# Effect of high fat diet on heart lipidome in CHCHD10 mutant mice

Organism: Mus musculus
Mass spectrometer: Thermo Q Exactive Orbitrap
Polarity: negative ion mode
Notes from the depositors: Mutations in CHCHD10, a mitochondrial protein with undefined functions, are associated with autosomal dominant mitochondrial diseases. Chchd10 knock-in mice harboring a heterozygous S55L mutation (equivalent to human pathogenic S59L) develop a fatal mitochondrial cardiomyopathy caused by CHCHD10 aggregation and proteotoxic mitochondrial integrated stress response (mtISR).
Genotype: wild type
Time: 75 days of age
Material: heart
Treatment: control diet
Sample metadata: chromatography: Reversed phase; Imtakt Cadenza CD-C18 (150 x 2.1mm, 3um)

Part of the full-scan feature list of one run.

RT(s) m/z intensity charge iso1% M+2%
1096 1279.068 1.3e6 1 74 31
1096 643.526 1.3e6 1 45 -
1096 715.572 1.2e6 1 55 -
1096 1221.785 8.0e5 1 79 29
1096 201.147 7.5e5 - - -
1097 804.576 3.1e8 1 49 14
1097 775.598 4.9e7 1 47 13
1097 1535.179 2.4e6 1 94 53
1097 796.549 1.2e6 1 38 -
1099 575.538 5.9e7 1 37 8
1099 574.532 3.6e6 - - -
1099 529.532 2.1e6 1 36 9
1099 701.513 1.5e6 1 44 17
1099 1588.148 1.3e6 1 87 -
1099 751.534 1.1e6 - - -
1099 1558.121 8.2e5 1 87 44
1100 1585.192 1.7e6 1 81 49
1100 553.495 9.5e5 1 37 -
1102 854.592 3.9e8 1 53 15
1102 844.563 2.8e6 1 55 36
1102 794.573 2.6e6 1 51 17
1102 871.581 1.8e6 - - -
1102 213.651 9.7e5 - - -
1102 1365.976 6.4e5 - - -
1103 922.580 3.5e6 1 49 17
1104 880.607 1.9e7 1 55 19
1105 1321.079 1.9e6 1 90 56
1107 592.529 3.5e6 1 33 -
1107 1550.115 2.7e6 1 107 56
1107 1521.139 8.6e5 1 79 39
1107 889.582 8.6e5 1 62 -
1109 801.612 6.6e6 1 48 16
1109 760.529 5.8e6 1 53 19
1109 698.513 5.7e6 1 41 12
1109 816.555 4.0e6 1 54 20
1110 790.540 6.9e8 1 50 14
1110 1582.085 2.6e7 1 104 56
1110 751.549 1.3e6 - - -
1110 885.551 8.5e5 - - -
1110 1547.152 6.9e5 1 120 72
1112 858.526 5.5e6 1 47 17
1112 790.480 3.6e6 1 50 18
1112 1580.083 9.7e5 1 125 -
1113 788.546 2.6e7 1 47 -
1113 724.529 3.8e6 1 44 14
1113 853.535 1.0e6 - - -
1117 775.550 7.9e6 1 53 13
1117 1576.132 5.9e6 1 102 56
1118 830.592 1.7e8 1 50 14
1118 862.597 4.9e6 1 54 -
1118 838.597 2.1e6 1 44 -
1118 770.568 1.5e6 1 41 14
1119 820.563 1.5e6 1 66 52
1119 736.530 1.1e6 1 46 -
1120 898.580 3.1e6 1 52 18
1120 847.582 1.8e6 1 49 15
1121 892.608 3.2e6 1 56 23
1123 1534.122 7.8e5 1 101 51
1125 748.529 3.5e7 1 49 13
1125 690.508 2.0e6 1 44 9
1125 1277.811 9.1e5 1 71 28
1125 816.517 9.0e5 1 57 12
1125 814.560 7.5e5 1 53 -
1125 778.535 6.5e5 1 53 -
1127 774.544 7.6e6 - - -
1127 1261.815 1.5e6 1 76 32
1127 868.607 6.7e5 1 57 15
1128 1516.074 6.1e5 1 107 55
1130 716.524 1.9e7 1 44 11
1130 906.623 3.8e6 1 59 21
1130 1251.794 1.7e6 1 68 35
1130 1552.132 1.1e6 1 91 48
1130 801.567 8.1e5 - - -
1131 835.531 2.7e6 - - -
1131 1558.083 1.6e6 1 78 -
1132 1484.069 1.1e6 1 98 50
1132 829.535 1.0e6 1 39 -
1134 766.540 5.1e8 1 48 13
1134 1534.085 2.3e7 1 93 47
1134 834.528 6.0e6 - - -
1134 1235.800 3.9e6 1 69 27
1134 864.613 2.1e6 1 56 21
1134 1560.095 1.5e6 1 83 38
1134 840.612 1.1e6 1 51 19
1134 820.587 9.7e5 - - -
1134 1510.085 9.3e5 1 115 50
1134 836.534 8.7e5 - - -
1134 1556.066 8.6e5 1 83 -
1135 880.607 6.9e7 1 56 17
1135 736.530 1.8e6 1 53 14
1135 777.611 1.3e6 1 50 13
1136 793.557 6.8e6 1 30 6
1136 870.577 7.0e5 - - -
1138 1578.147 1.6e6 1 90 47
1138 948.594 8.8e5 1 56 24
1138 897.596 6.1e5 1 42 -
1139 856.607 2.4e7 1 53 15
1139 762.568 3.7e6 1 44 -
1143 788.581 9.9e6 1 41 -
1143 818.593 5.6e6 1 50 15
1143 838.597 2.7e6 1 55 -
1143 924.595 7.0e5 1 55 22
1144 789.614 5.9e6 1 44 12
1144 868.607 3.3e6 1 56 17
1144 1233.735 1.7e6 1 76 28
1146 1510.086 7.4e5 - - -
1147 810.527 1.8e6 1 48 12
1147 1486.083 6.3e5 1 80 43
1148 742.540 6.1e7 1 46 12
1149 800.560 5.7e6 1 55 17
1149 572.482 1.6e6 1 35 28
1149 1542.089 1.0e6 1 99 61
1150 582.510 2.4e7 1 39 8
1150 599.501 7.2e6 1 45 8
1150 1518.090 2.9e6 1 99 48
1150 650.498 1.3e6 1 29 5
1150 1312.056 1.1e6 1 88 37
1150 536.504 6.9e5 1 56 -
1151 774.545 2.6e8 1 50 14
1151 804.551 4.0e6 1 52 14
1151 764.583 3.7e6 1 49 10
1151 780.554 3.1e6 1 52 18
1153 750.545 2.7e7 1 48 -
1153 790.597 7.3e6 1 47 14
1153 1550.095 7.2e6 1 100 58
1153 815.629 2.5e6 1 44 14
1153 1526.095 1.6e6 1 92 55
1154 842.532 5.1e6 1 52 16
1154 837.540 8.7e5 1 49 -
1154 840.575 7.6e5 1 57 -
1156 724.528 9.1e5 1 47 14
1158 840.613 1.5e6 1 52 14
1159 844.608 1.4e6 1 52 16
1161 882.623 2.5e7 1 55 16
1161 608.526 5.8e6 1 40 9
1161 625.516 3.1e6 1 40 9
1161 818.570 2.0e6 1 54 21
1161 1568.104 1.8e6 1 94 -
1161 906.624 1.7e6 1 52 -
1161 950.609 8.1e5 1 57 18
1161 598.498 6.6e5 - - -
1162 856.607 6.0e6 1 55 -
1164 792.555 1.9e8 1 50 14
1164 1586.116 4.0e6 1 104 53
1164 1570.116 9.8e5 1 83 42
1165 860.543 4.9e6 1 52 16
1165 855.551 7.4e5 1 48 13
1166 792.494 8.6e5 1 43 -
1167 768.555 1.2e7 1 44 13
1167 1249.815 1.7e6 1 66 34
1167 779.574 7.5e5 - - -
1169 877.531 6.2e5 1 45 -
1170 730.540 7.3e5 1 45 12
1171 674.513 1.1e6 1 40 -
1171 1544.105 9.1e5 1 95 54
1172 780.555 3.4e6 1 51 14
1173 1185.735 6.5e6 1 67 27
1173 818.533 2.1e6 1 46 12
1174 750.545 9.0e7 1 48 13
1174 700.529 1.4e7 1 45 10
1174 1502.096 1.1e6 1 93 48
1174 1512.137 8.4e5 1 94 52
1176 806.592 3.6e7 1 48 13
1176 777.564 9.0e6 - - -
1176 874.578 7.8e5 1 52 17
1177 1538.152 3.1e6 1 98 51
1177 1594.199 1.2e6 1 86 43
1178 1564.167 7.5e5 1 84 54
1179 832.608 2.6e8 1 50 15
1179 900.595 4.7e6 1 51 14
1179 849.597 2.8e6 1 52 14
1179 822.580 2.6e6 1 63 41
1179 772.585 2.4e6 1 52 -
1179 908.640 8.5e5 1 53 19
1179 208.154 6.3e5 - - -
1181 1591.237 1.8e6 1 115 60
1182 803.629 4.7e7 1 50 14
1182 743.604 9.2e5 1 52 -
1185 842.591 1.1e6 1 57 22
1186 855.660 1.2e7 1 50 16
1186 871.616 1.2e6 1 43 -
1186 820.619 8.9e5 1 47 11
1186 1582.178 6.7e5 1 88 36
1187 794.571 2.6e7 1 52 14
1188 858.623 9.9e6 1 52 16
1188 753.564 2.1e6 1 27 -
1188 818.571 1.7e6 1 49 24
1188 816.577 9.5e5 1 47 -
1188 1211.751 8.2e5 1 60 -
1189 829.645 1.3e7 1 52 15
1189 788.561 1.6e6 1 60 13
1189 779.579 1.4e6 1 25 -
1189 862.558 8.2e5 1 62 18
1189 1235.750 6.3e5 1 70 38
1191 726.545 1.5e7 1 45 13
1191 768.555 4.3e6 1 49 -
1192 596.526 7.0e5 1 38 -
1192 794.535 6.3e5 - - -
1193 581.527 5.3e7 1 40 8
1193 649.514 2.5e6 1 45 10
1193 1279.826 1.1e6 1 81 34
1193 897.633 7.7e5 1 56 15
1194 598.517 1.9e7 1 39 8
1194 571.498 4.5e6 1 40 30
1194 764.560 7.4e5 1 45 -
1197 1263.831 2.2e6 1 78 34
1197 802.577 1.3e6 1 51 -
1200 806.570 9.1e5 1 45 17
1201 776.561 2.1e7 1 51 -
1201 844.548 1.5e6 1 51 -
1202 718.540 4.8e6 1 44 11
1206 744.556 4.7e7 1 47 12
1206 812.543 3.0e6 1 50 14
1206 820.585 8.6e5 1 43 -
1206 1490.117 6.8e5 1 90 43
1207 752.560 3.2e6 1 48 15
1208 829.534 7.9e5 1 50 14
1209 875.687 1.1e6 1 54 16
1210 764.560 7.9e5 1 44 -
1213 846.624 2.9e6 1 51 15
1213 770.572 2.1e6 1 50 -
1213 805.645 1.1e6 1 42 12
1214 884.640 1.5e6 - - -
1215 800.627 9.9e5 1 49 15
1216 885.636 1.7e6 1 45 13
1217 817.645 1.5e7 1 50 15
1217 828.592 5.3e6 1 55 20
1217 1187.752 3.8e6 1 71 29
1217 834.635 8.6e5 1 58 19
1222 802.577 3.9e7 1 52 15
1223 778.577 2.0e7 1 50 -
1223 870.564 2.4e6 1 56 -
1224 843.660 5.7e6 1 52 15
1224 792.614 1.8e6 1 51 14
1224 846.564 1.4e6 1 52 -
1224 887.554 7.7e5 1 51 -
1228 678.530 7.1e5 1 43 10
1229 610.542 1.6e7 1 40 9
1229 627.532 1.3e7 1 40 9
1229 600.514 4.3e6 1 40 31
1234 780.589 3.6e6 1 49 14
1236 653.548 5.5e6 1 43 10
1236 805.596 2.3e6 - - -
1236 626.529 1.7e6 - - -
1236 796.587 1.0e6 1 52 15
1237 636.558 6.7e6 1 44 11
1238 822.604 6.5e5 1 41 14
1240 860.639 5.2e6 1 55 16
1240 846.565 7.4e5 1 48 -
1241 778.576 1.5e7 1 49 -
1241 874.665 3.2e6 1 57 15
1241 702.545 1.8e6 1 41 37
1241 1383.874 6.2e5 1 75 30
1242 857.676 6.8e7 1 55 16
1242 728.561 6.5e6 1 47 12
1242 925.664 4.0e6 1 58 17
1242 847.647 1.5e6 - - -
1242 797.649 1.4e6 1 48 12
1243 834.624 3.3e6 1 48 15
1249 831.661 6.9e7 1 51 14
1249 821.633 1.5e6 1 47 40
1249 771.634 1.2e6 1 52 15
1249 844.608 1.2e6 1 55 21
1250 899.648 4.1e6 1 54 17
1250 848.650 3.5e6 1 52 14
1250 967.636 6.1e5 1 50 17
1251 916.638 6.2e5 1 54 -
1255 754.577 3.1e6 1 48 -
1256 1189.767 7.6e5 1 71 29
1259 844.654 9.2e5 1 51 -
1261 641.548 1.1e6 1 39 10
1263 772.587 2.6e6 1 48 12
1263 804.593 2.4e6 1 51 -
1263 624.558 1.4e6 1 42 -
1264 746.572 1.5e6 1 52 13
1267 609.558 3.7e7 1 41 9
1267 626.548 2.2e7 1 41 9
1267 599.530 5.6e6 1 41 34
1267 677.546 2.0e6 1 43 10
1267 860.695 1.2e6 1 27 4
1267 723.536 6.9e5 1 47 17
1268 650.573 1.5e6 1 42 10
1269 854.674 1.7e6 1 52 16
1269 667.564 8.1e5 1 48 12
1270 871.694 6.4e5 1 61 18
1272 833.676 1.6e6 1 49 13
1275 828.659 2.1e6 1 53 15
1275 856.624 8.6e5 1 62 43
1277 845.677 2.0e7 1 53 15
1277 913.665 2.3e6 1 54 16
1277 862.667 2.2e6 1 52 15
1279 835.649 1.0e6 1 54 49
1281 806.609 2.1e6 1 55 -
1281 830.610 9.5e5 1 53 -
1282 820.647 6.9e5 1 43 13
1291 638.574 1.4e7 1 44 10
1291 655.564 9.7e6 1 44 10
1291 707.595 4.9e6 1 48 13
1291 628.545 3.5e6 1 43 31
1291 680.576 1.8e6 - - -
1292 690.605 6.9e6 1 49 12
1294 756.592 1.6e6 1 48 -
1295 730.577 7.8e5 1 47 -
1295 888.671 6.2e5 - - -
1296 664.589 8.4e6 1 46 12
1296 681.579 5.8e6 1 44 11
1296 654.561 1.9e6 - - -
1300 872.639 1.1e6 1 54 25
1300 842.674 8.4e5 1 65 17
1301 859.692 5.2e7 1 54 16
1301 876.682 4.6e6 1 51 15
1301 927.680 4.1e6 1 57 18
1301 849.664 1.8e6 1 55 38
1301 799.665 9.8e5 1 43 17
1301 944.669 8.8e5 1 51 18
1301 995.667 7.3e5 1 56 17
1308 872.685 1.2e6 1 50 -
1315 652.590 3.4e6 1 45 9
1315 669.580 2.6e6 1 43 10
1315 642.561 8.0e5 1 43 35
1319 678.605 3.8e6 1 45 11
1319 695.595 2.2e6 1 48 11
1319 668.577 7.6e5 - - -
1319 873.679 6.3e5 1 84 -
1320 856.690 2.2e6 1 58 16
1320 873.709 1.2e6 1 44 -
1321 637.590 1.2e7 1 43 10
1321 654.580 7.4e6 1 43 9
1321 627.561 1.7e6 1 42 33
1322 1591.966 8.8e5 1 99 53
1326 1009.750 1.6e6 1 68 24
1329 709.611 1.6e7 1 49 12
1329 682.592 5.9e6 - - -
1330 692.620 1.9e7 1 48 13
1330 1568.966 7.3e5 - - -
1332 1517.948 8.6e5 1 95 -
1333 683.595 8.8e6 1 44 11
1333 656.576 2.7e6 1 46 36
1333 1493.949 1.7e6 1 91 -
1333 916.702 6.8e5 1 60 16
1334 666.605 2.0e7 1 47 11
1335 1543.965 1.0e7 1 101 52
1335 1565.949 1.2e6 1 91 76
1340 1569.978 1.1e6 1 96 -
1340 1593.980 8.9e5 1 98 50
1340 1419.934 6.2e5 1 84 -
1341 1443.934 6.5e5 1 90 -
1343 1445.950 4.6e6 1 84 -
1343 1469.950 4.1e6 1 91 -
1343 1519.962 3.5e6 1 92 -
1344 695.639 6.7e5 1 25 -
1346 1517.945 1.8e6 1 97 -
1347 1495.964 5.4e7 1 95 48
1347 668.620 8.0e5 1 48 12
1349 680.620 1.1e7 1 49 12
1349 697.610 1.3e6 1 52 11
1350 1545.978 8.1e6 1 90 51
1350 1521.978 7.6e6 1 93 -
1351 1471.963 1.0e7 1 90 -
1351 1395.933 2.2e6 1 83 -
1353 1421.950 1.1e7 1 87 43
1353 1571.990 8.0e5 1 91 50
1356 1447.964 1.1e8 1 89 -
1357 723.479 1.3e6 2 97 -
1360 1473.978 2.3e7 1 88 -
1361 1497.978 3.5e7 1 92 49
1363 694.635 1.7e7 1 48 12
1363 1523.992 6.2e6 1 95 -
1363 1435.965 9.2e5 1 79 -
1364 1548.997 2.6e6 1 56 29
1364 711.626 1.6e6 1 40 11
1367 1397.948 1.9e6 1 82 -
1368 1423.965 8.6e6 1 87 -
1369 1449.979 9.3e7 1 87 -
1369 724.486 9.5e5 2 81 -
1372 1475.992 2.0e7 1 84 -
1374 1500.996 1.5e7 1 60 -
1374 697.654 7.0e5 1 31 6
1375 1526.004 3.5e6 1 88 45
1375 708.651 7.0e5 1 48 -
1375 1437.980 6.8e5 1 79 -
1378 1399.964 1.4e6 1 86 -
1381 1451.994 4.7e7 1 84 -
1381 1425.981 6.5e6 1 86 -
1384 1478.005 1.2e7 1 80 -
1384 1503.010 4.9e6 1 63 34
1385 1529.025 9.6e5 1 52 21
1390 692.997 1.6e6 1 50 -
1390 691.001 6.9e5 - - -
1391 1454.005 1.9e7 1 75 35
1391 1427.996 6.9e6 1 84 40
1391 1480.020 4.9e6 1 72 35
1391 1401.980 1.8e6 1 84 -
1391 692.001 7.8e5 - - -
1402 1403.997 3.1e6 1 84 39
1403 1457.029 3.0e6 1 41 14
1403 1431.016 1.6e6 1 44 15
1403 1483.042 8.2e5 1 42 14
1414 325.184 9.2e5 - - -
1414 311.169 8.9e5 1 19 5
1414 339.200 6.3e5 1 22 -
1645 588.899 1.3e6 1 9 4
1645 520.911 1.2e6 1 9 3
1645 452.924 9.9e5 1 7 3
1645 656.887 8.7e5 1 12 4
1645 384.936 6.9e5 1 7 3
1645 724.875 6.2e5 1 14 5
1646 316.948 8.7e5 1 6 3
1646 248.961 6.1e5 1 4 -
